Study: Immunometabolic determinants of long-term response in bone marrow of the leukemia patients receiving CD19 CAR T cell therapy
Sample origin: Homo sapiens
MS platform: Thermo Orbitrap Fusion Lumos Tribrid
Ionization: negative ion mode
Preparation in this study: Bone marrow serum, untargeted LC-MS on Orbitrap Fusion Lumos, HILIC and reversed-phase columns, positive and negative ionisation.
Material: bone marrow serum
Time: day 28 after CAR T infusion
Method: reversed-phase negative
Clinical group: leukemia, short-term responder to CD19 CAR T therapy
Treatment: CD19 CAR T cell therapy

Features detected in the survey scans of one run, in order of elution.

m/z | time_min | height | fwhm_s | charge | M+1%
252.860 | 13.01 | 5.1e5 | 8 | - | -
861.576 | 13.01 | 4.9e5 | 4 | - | -
746.616 | 13.01 | 3.6e5 | 6 | - | -
745.618 | 13.01 | 3.4e5 | 7 | - | -
761.647 | 13.01 | 3.1e5 | 5 | 1 | 71
630.685 | 13.01 | 2.9e5 | 6 | - | -
760.649 | 13.01 | 2.8e5 | 5 | - | -
862.110 | 13.01 | 2.6e5 | 4 | - | -
781.633 | 13.01 | 2.5e5 | 6 | - | -
848.114 | 13.01 | 2.2e5 | 3 | 2 | 91
461.793 | 13.01 | 2.0e5 | 4 | - | -
700.182 | 13.01 | 1.9e5 | 3 | - | -
251.862 | 13.02 | 1.1e6 | 8 | - | -
480.758 | 13.02 | 4.7e5 | 8 | - | -
487.787 | 13.02 | 4.6e5 | 8 | - | -
632.705 | 13.02 | 3.4e5 | 7 | - | -
976.492 | 13.02 | 2.9e5 | 15 | - | -
748.612 | 13.02 | 2.8e5 | 5 | 1 | 58
417.784 | 13.02 | 2.7e5 | 6 | - | -
463.789 | 13.02 | 2.6e5 | 5 | - | -
315.858 | 13.02 | 2.6e5 | 8 | - | -
462.791 | 13.02 | 2.4e5 | 7 | - | -
829.637 | 13.02 | 2.4e5 | 12 | 1 | 72
755.693 | 13.02 | 2.1e5 | 3 | - | -
484.774 | 13.03 | 6.5e5 | 8 | - | -
313.863 | 13.03 | 5.6e5 | 8 | - | -
634.701 | 13.03 | 4.7e5 | 7 | 1 | 64
105.947 | 13.03 | 4.0e5 | 9 | - | -
254.876 | 13.03 | 3.9e5 | 7 | - | -
253.858 | 13.03 | 3.3e5 | 7 | - | -
496.759 | 13.03 | 2.6e5 | 8 | - | -
485.771 | 13.04 | 1.3e6 | 8 | 1 | 23
314.861 | 13.04 | 1.2e6 | 7 | - | -
456.837 | 13.04 | 8.6e5 | 5 | - | -
455.838 | 13.04 | 7.5e5 | 5 | - | -
306.909 | 13.04 | 7.4e5 | 7 | - | -
633.703 | 13.04 | 6.6e5 | 7 | - | -
604.768 | 13.04 | 5.7e5 | 5 | - | -
495.760 | 13.04 | 4.8e5 | 8 | - | -
457.835 | 13.04 | 4.7e5 | 5 | 1 | 47
146.937 | 13.04 | 4.6e5 | 8 | - | -
605.766 | 13.04 | 4.6e5 | 5 | - | -
308.907 | 13.04 | 4.6e5 | 6 | - | -
606.765 | 13.04 | 3.3e5 | 5 | 1 | 56
454.841 | 13.04 | 3.0e5 | 8 | - | -
603.770 | 13.04 | 2.9e5 | 6 | - | -
753.696 | 13.04 | 2.6e5 | 4 | - | -
416.786 | 13.04 | 2.3e5 | 7 | - | -
494.762 | 13.05 | 3.7e5 | 7 | - | -
270.870 | 13.05 | 3.5e5 | 7 | - | -
158.979 | 13.06 | 9.0e5 | 10 | - | -
975.491 | 13.06 | 3.2e5 | 14 | - | -
341.839 | 13.06 | 2.2e5 | 5 | - | -
345.834 | 13.07 | 1.1e6 | 12 | - | -
347.830 | 13.07 | 6.3e5 | 13 | - | -
940.114 | 13.07 | 5.0e5 | 7 | 1 | 86
395.833 | 13.07 | 4.0e5 | 12 | - | -
263.917 | 13.07 | 3.5e5 | 5 | - | -
309.905 | 13.07 | 2.9e5 | 6 | - | -
939.116 | 13.07 | 2.7e5 | 8 | - | -
288.837 | 13.07 | 2.4e5 | 8 | - | -
696.672 | 13.07 | 1.9e5 | 2 | - | -
620.745 | 13.08 | 8.6e5 | 4 | - | -
621.743 | 13.08 | 7.6e5 | 4 | - | -
394.834 | 13.08 | 7.1e5 | 12 | - | -
619.747 | 13.08 | 5.5e5 | 5 | - | -
622.741 | 13.08 | 5.4e5 | 4 | 1 | 47
547.742 | 13.08 | 2.7e5 | 4 | - | -
695.673 | 13.08 | 2.3e5 | 2 | - | -
546.743 | 13.08 | 2.0e5 | 4 | - | -
414.820 | 13.08 | 2.0e5 | 7 | - | -
223.000 | 13.08 | 1.9e5 | 16 | - | -
540.801 | 13.09 | 7.5e5 | 5 | 1 | 38
470.818 | 13.09 | 7.2e5 | 5 | - | -
539.803 | 13.09 | 5.8e5 | 5 | - | -
602.772 | 13.09 | 2.0e5 | 5 | - | -
475.809 | 13.09 | 1.9e5 | 4 | - | -
324.883 | 13.10 | 7.6e5 | 5 | - | -
243.909 | 13.10 | 3.6e5 | 12 | - | -
431.016 | 13.10 | 2.3e5 | 17 | - | -
790.187 | 13.11 | 5.6e5 | 8 | - | -
279.895 | 13.11 | 5.1e5 | 5 | - | -
453.843 | 13.11 | 3.6e5 | 5 | - | -
139.908 | 13.11 | 2.9e5 | 14 | - | -
348.828 | 13.11 | 2.8e5 | 10 | - | -
452.845 | 13.11 | 2.6e5 | 5 | - | -
859.173 | 13.11 | 2.5e5 | 11 | - | -
555.008 | 13.11 | 2.3e5 | 12 | - | -
364.843 | 13.11 | 2.2e5 | 11 | - | -
953.507 | 13.11 | 2.2e5 | 12 | - | -
324.992 | 13.11 | 2.1e5 | 15 | - | -
922.142 | 13.11 | 2.0e5 | 6 | - | -
262.995 | 13.11 | 2.0e5 | 13 | - | -
791.186 | 13.12 | 1.4e6 | 9 | - | -
146.961 | 13.12 | 6.9e5 | 13 | - | -
304.914 | 13.12 | 5.7e5 | 6 | - | -
773.213 | 13.12 | 5.7e5 | 7 | 1 | 56
382.809 | 13.12 | 5.6e5 | 6 | - | -
178.295 | 13.12 | 4.9e5 | 5 | - | -
352.866 | 13.12 | 4.9e5 | 11 | - | -
